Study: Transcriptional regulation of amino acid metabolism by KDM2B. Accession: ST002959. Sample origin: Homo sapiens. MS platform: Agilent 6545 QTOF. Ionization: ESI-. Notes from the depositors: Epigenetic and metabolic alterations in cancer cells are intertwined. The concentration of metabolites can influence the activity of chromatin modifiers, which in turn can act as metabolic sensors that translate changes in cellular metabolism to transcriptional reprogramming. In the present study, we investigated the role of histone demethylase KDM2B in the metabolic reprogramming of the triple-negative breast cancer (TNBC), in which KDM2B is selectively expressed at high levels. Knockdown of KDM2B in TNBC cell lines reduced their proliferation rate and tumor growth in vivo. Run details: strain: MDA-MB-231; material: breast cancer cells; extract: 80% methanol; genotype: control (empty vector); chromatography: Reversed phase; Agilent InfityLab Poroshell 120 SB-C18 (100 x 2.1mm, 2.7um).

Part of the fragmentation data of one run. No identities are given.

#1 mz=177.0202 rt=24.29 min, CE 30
78.957:11 92.995:2 100.008:12 101.004:100 113.001:3 131.015:7 133.029:17 134.026:3 141.867:9 146.026:34 158.924:6 174.007:3 175.004:16 177.020:9

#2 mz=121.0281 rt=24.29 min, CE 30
51.603:4 65.455:5 72.526:4 78.911:5 83.213:4 121.028:100

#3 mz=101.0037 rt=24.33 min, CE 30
85.865:8 99.077:8 101.004:100

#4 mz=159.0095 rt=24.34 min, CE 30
71.977:1 73.083:1 100.008:5 101.004:19 115.019:1 130.982:5 131.982:1 159.010:100

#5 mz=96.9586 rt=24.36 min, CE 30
78.957:41 79.956:4 96.958:100

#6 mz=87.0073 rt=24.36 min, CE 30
63.521:29 71.444:57 87.007:100

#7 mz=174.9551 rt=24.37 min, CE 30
72.992:15 75.008:7 100.008:18 101.004:41 117.035:2 118.965:10 131.014:7 145.029:18 146.026:29 146.959:100

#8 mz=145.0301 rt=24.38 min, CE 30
68.087:7 87.024:20 101.004:22 121.122:6 142.081:6 145.030:100

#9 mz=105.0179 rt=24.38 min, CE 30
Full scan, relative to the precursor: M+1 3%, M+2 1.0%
59.013:13 64.947:3 72.992:50 75.007:12 105.018:100

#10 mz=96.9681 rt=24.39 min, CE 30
72.330:3 78.957:100 79.956:8

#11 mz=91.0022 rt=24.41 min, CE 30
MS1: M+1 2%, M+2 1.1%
67.059:81 72.537:100 72.992:94 79.214:70

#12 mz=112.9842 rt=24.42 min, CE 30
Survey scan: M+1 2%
68.994:100 112.985:5
